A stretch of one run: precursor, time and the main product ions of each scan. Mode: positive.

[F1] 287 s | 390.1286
mz,intensity
141.0193,3
153.0712,4
154.0767,4
155.0848,4
170.0733,13
185.0966,100
186.1013,17
197.0959,3
223.1110,2

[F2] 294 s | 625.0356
mz,intensity
393.9716,3
455.9884,2
475.9949,2
477.9905,4
540.0051,12
558.0168,4
622.0287,100
623.0314,19

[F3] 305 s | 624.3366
mz,intensity
393.9717,3
455.9875,2
475.9937,2
477.9895,4
540.0060,12
558.0174,4
622.0289,100

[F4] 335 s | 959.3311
mz,intensity
323.0826,4
499.1437,25
500.1444,8
517.1533,100
518.1566,32
519.1610,7

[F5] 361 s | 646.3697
mz,intensity
120.0822,11
155.1186,100
178.0874,18
183.1129,75
250.1604,22
251.1621,7
308.1649,12
410.2112,7
427.2429,16
445.2478,47
446.2507,14
463.2580,14
473.3211,14
644.0123,12

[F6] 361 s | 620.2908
mz,intensity
289.9453,7
331.9553,11
351.9606,9
353.9560,6
393.9712,21
413.9781,14
415.9730,12
455.9880,18
475.9947,21
477.9897,37
478.9893,5
540.0067,100
541.0098,11
558.0176,34

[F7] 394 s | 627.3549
mz,intensity
120.0796,7
132.0790,3
153.1032,15
179.0824,9
250.1586,3
413.9847,4
415.9846,5
429.2480,8
430.2511,3
457.9893,4
542.0101,10
623.0274,4
624.0323,100
625.0337,23

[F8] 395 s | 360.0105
mz,intensity
98.0070,41
105.0694,5
117.0714,14
120.0830,8
140.0535,100
142.0497,4
147.1190,5
171.0958,18
197.0746,39
198.0760,5
250.1614,16
251.1618,9
268.1490,13
341.2573,4

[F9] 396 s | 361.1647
mz,intensity
91.0553,3
98.0067,47
99.0095,3
117.0712,5
120.0818,4
140.0535,100
141.0566,9
142.0500,4
171.0959,17
197.0749,35
198.0780,4
250.1597,18
251.1630,4
268.1498,8

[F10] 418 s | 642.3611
mz,intensity
122.0606,5
140.0729,11
152.0704,6
170.0814,8
188.0912,33
220.0402,6
294.0738,13
339.2909,100
340.2951,21
540.3070,10
558.3191,26
559.3271,9
588.3295,5
607.3372,5

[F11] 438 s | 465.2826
mz,intensity
91.0550,6
105.0739,6
107.0849,6
121.1009,6
131.0868,11
135.0843,5
143.0845,5
165.1310,5
189.1686,5
203.1787,9
277.1413,5
287.2452,9
292.3017,12
465.2838,100

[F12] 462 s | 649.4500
mz,intensity
649.3091,2
649.4518,100

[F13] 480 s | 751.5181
mz,intensity
415.2260,2
663.1240,2
751.5177,100

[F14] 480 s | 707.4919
mz,intensity
707.3369,1
707.3782,1
707.4915,100

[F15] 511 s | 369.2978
mz,intensity
80.9507,6
111.0805,4
237.1122,5
369.2987,100

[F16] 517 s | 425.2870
mz,intensity
163.1126,4
425.2880,100

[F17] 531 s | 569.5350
mz,intensity
117.0725,4
184.8930,5
193.0858,6
313.2897,7
317.2535,11
331.3039,7
513.2877,6
535.3347,6
551.5185,8
553.5088,4
566.6257,5
569.5318,100

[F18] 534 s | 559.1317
mz,intensity
223.0637,4
224.0597,2
225.0629,5
285.0063,2
287.0091,2
299.0634,2
300.0623,2
356.0717,3
357.0690,6
358.0679,2
359.0701,2
361.0222,2
557.3672,2
559.1317,100

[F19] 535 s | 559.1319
mz,intensity
223.0650,3
225.0627,3
227.0449,2
283.0479,2
285.0162,2
286.0060,2
287.0097,5
299.0610,4
300.0636,3
301.0603,4
357.0716,4
358.0685,2
557.3619,2
559.1315,100

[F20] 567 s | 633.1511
mz,intensity
80.9471,3
223.0650,6
224.0678,5
285.0094,3
299.0619,5
300.0633,3
301.0608,6
356.0672,5
357.0689,9
371.1024,3
429.0923,3
431.0860,3
633.1498,100

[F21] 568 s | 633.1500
mz,intensity
223.0633,7
225.0444,2
225.0654,3
281.0522,2
285.0125,4
299.0651,4
343.0105,2
355.0717,3
356.0733,7
357.0667,6
358.0710,3
359.0295,2
431.0867,2
633.1500,100

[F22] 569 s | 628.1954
mz,intensity
149.0452,12
223.0632,48
224.0667,14
225.0441,20
266.9993,14
281.0522,18
285.0117,34
299.0625,46
300.0644,14
355.0706,100
356.0699,38
357.0682,19
359.0287,27
371.1030,24

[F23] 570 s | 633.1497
mz,intensity
223.0650,6
224.0635,2
225.0590,3
285.0086,3
286.0127,2
287.0059,2
299.0656,3
300.0644,2
301.0613,3
355.0722,6
356.0695,5
357.0677,9
358.0698,4
633.1492,100

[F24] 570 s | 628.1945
mz,intensity
73.0481,11
223.0638,47
225.0441,22
266.9986,10
281.0525,14
285.0106,27
299.0622,46
300.0645,9
341.0211,12
355.0707,100
356.0718,34
357.0691,22
359.0279,19
371.1031,19

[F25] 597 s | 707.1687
mz,intensity
223.0629,5
225.0658,4
286.0059,3
299.0658,7
355.0686,5
356.0750,5
357.0693,12
358.0691,2
359.0740,3
360.0307,3
361.0222,3
373.1018,2
431.0911,4
707.1696,100

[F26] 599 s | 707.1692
mz,intensity
223.0646,3
225.0614,2
285.0107,3
287.0078,2
299.0633,4
301.0592,5
355.0706,7
356.0719,4
357.0670,7
358.0714,3
359.0279,2
361.0269,4
431.0841,3
707.1678,100

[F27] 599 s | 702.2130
mz,intensity
149.0450,12
223.0643,42
281.0522,16
285.0103,24
297.0816,12
299.0629,44
341.0201,14
355.0697,100
356.0712,35
357.0689,18
359.0294,36
360.0287,13
371.1018,21
429.0902,20

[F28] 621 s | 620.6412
mz,intensity
269.9381,5
289.9426,6
331.9532,10
351.9608,8
393.9726,19
413.9776,12
415.9719,13
455.9886,21
457.9836,6
475.9946,22
477.9907,38
540.0061,100
541.0062,12
558.0175,34

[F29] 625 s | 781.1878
mz,intensity
223.0641,5
285.0083,5
299.0651,5
355.0690,13
356.0728,8
357.0689,12
358.0714,5
359.0316,6
360.0285,4
361.0271,6
371.1000,4
373.1002,5
431.0860,4
781.1881,100

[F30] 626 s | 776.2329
mz,intensity
223.0646,34
281.0518,14
285.0116,22
299.0629,41
341.0202,15
355.0702,100
356.0728,34
357.0687,21
359.0287,35
360.0289,12
371.1015,37
372.1021,13
429.0887,22
430.0902,13

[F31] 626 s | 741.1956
mz,intensity
149.0450,28
167.0555,19
221.0848,15
225.0447,18
239.0965,27
281.0502,34
299.0622,100
300.0638,17
341.0200,18
344.9791,16
355.0709,22
359.0299,39
360.0282,14
415.0414,20

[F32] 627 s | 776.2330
mz,intensity
223.0638,30
281.0500,13
285.0111,22
299.0637,45
300.0634,12
341.0184,17
355.0706,100
356.0712,34
357.0697,24
359.0282,34
371.1019,30
372.1003,15
429.0897,20
430.0892,10

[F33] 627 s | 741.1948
mz,intensity
73.0475,15
149.0456,38
167.0562,16
239.0955,31
281.0514,46
299.0620,100
300.0656,30
301.0604,15
341.0166,19
344.9808,15
355.0678,18
359.0274,39
360.0295,16
415.0381,33

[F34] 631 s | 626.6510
mz,intensity
190.9014,4
456.9852,5
476.9998,8
477.9944,4
478.9946,7
479.9977,5
540.0054,7
541.0096,13
542.0089,6
559.0226,4
622.0330,8
623.0330,99
624.0318,100
625.0389,13

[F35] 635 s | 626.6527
mz,intensity
190.9019,8
355.0687,5
393.9745,5
394.9755,6
477.9976,7
478.9897,6
540.0176,4
541.0112,22
542.0066,7
560.0229,3
622.0280,5
623.0323,100
624.0355,75
625.0355,15

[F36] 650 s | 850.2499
mz,intensity
223.0634,18
281.0510,10
285.0114,11
299.0630,26
341.0161,13
355.0704,100
356.0720,33
357.0674,17
359.0284,25
371.1021,42
372.0995,14
373.0943,12
429.0894,29
430.0876,10

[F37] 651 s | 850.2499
mz,intensity
223.0643,22
281.0507,11
285.0112,15
299.0621,33
355.0705,100
356.0715,34
357.0685,18
359.0290,30
360.0300,11
371.1023,33
372.1031,15
373.0961,10
429.0894,20
445.1225,11

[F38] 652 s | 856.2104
mz,intensity
223.0647,15
299.0640,26
300.0642,14
355.0712,47
356.0711,43
357.0703,57
358.0696,19
359.0273,14
360.0310,13
361.0284,13
371.0994,13
372.1002,12
373.0991,20
856.2064,100

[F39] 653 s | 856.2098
mz,intensity
223.0638,19
299.0635,21
300.0638,21
355.0696,55
356.0724,47
357.0686,65
358.0699,30
359.0281,17
371.1002,19
372.1028,17
373.0972,23
374.0997,19
431.0858,21
856.2042,100

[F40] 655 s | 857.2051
mz,intensity
190.9039,7
223.0636,13
224.0653,6
225.0450,7
355.0698,17
356.0715,11
357.0685,20
358.0700,14
359.0689,7
361.0268,7
371.0998,9
431.0888,13
855.2062,100
857.2009,45

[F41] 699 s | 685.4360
mz,intensity
685.4359,100

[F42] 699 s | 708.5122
mz,intensity
439.2079,12
440.2104,5
495.2668,79
496.2721,27
497.2710,5
551.3297,94
552.3314,44
553.3453,5
607.3898,100
608.3936,44
609.3925,9
663.4527,79
664.4577,40
665.4607,10

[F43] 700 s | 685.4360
mz,intensity
685.4363,100

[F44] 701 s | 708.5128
mz,intensity
439.2018,15
440.2093,5
495.2671,89
496.2707,24
497.2700,3
551.3293,94
552.3339,39
553.3364,9
607.3916,100
608.3942,40
609.4026,7
663.4530,93
664.4560,39
665.4591,11

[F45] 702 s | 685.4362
mz,intensity
685.4357,100

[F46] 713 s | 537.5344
mz,intensity
123.0424,7
134.0182,5
175.0320,7
184.9791,6
193.0800,5
197.0826,5
281.2974,25
282.2805,100
283.2845,27
295.1139,4
299.3059,19
300.3040,6
353.1989,4
535.3259,4

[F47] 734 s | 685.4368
mz,intensity
90.9777,7
156.9830,5
158.9630,7
162.0531,8
184.9822,8
216.9203,10
218.9190,6
341.1566,5
355.0838,4
441.2010,6
683.6184,5
685.4367,100

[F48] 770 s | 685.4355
mz,intensity
90.9776,9
135.0079,6
156.9867,5
158.9657,12
176.0672,6
184.9810,5
203.0654,5
216.9222,7
226.9516,23
385.1962,5
683.3422,5
683.4445,7
683.6276,8
685.4348,100

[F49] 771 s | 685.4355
mz,intensity
132.9855,6
158.9637,12
162.9999,9
175.0416,8
176.0669,6
214.9905,5
216.9230,5
221.1121,6
226.9524,26
315.1846,7
683.3115,6
683.5749,6
683.6176,6
685.4373,100

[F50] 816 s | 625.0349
mz,intensity
393.9717,3
455.9890,2
475.9944,2
477.9910,4
540.0065,12
558.0177,3
622.0291,100
623.0318,19

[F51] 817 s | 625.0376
mz,intensity
393.9713,3
455.9885,2
475.9952,3
477.9901,5
540.0068,12
558.0167,4
622.0286,100
623.0316,19

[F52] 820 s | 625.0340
mz,intensity
393.9713,2
455.9884,2
475.9934,3
477.9906,5
540.0072,13
558.0173,4
622.0291,100
623.0326,19

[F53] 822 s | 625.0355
mz,intensity
393.9708,3
455.9876,3
475.9943,3
477.9899,5
540.0065,12
558.0178,4
622.0287,100
623.0313,20

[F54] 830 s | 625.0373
mz,intensity
393.9728,3
455.9882,2
475.9944,3
477.9897,5
540.0061,12
558.0166,4
622.0291,100
623.0319,19

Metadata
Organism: Homo sapiens
MS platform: maXis
Study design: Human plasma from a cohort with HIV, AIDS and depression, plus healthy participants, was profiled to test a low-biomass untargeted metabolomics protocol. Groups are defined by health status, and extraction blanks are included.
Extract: ethanol-water (9:1)
Method: C18 reverse phase, positive ESI, Bruker maXis Impact HD
Material: blood plasma
Clinical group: AIDS
Dataset: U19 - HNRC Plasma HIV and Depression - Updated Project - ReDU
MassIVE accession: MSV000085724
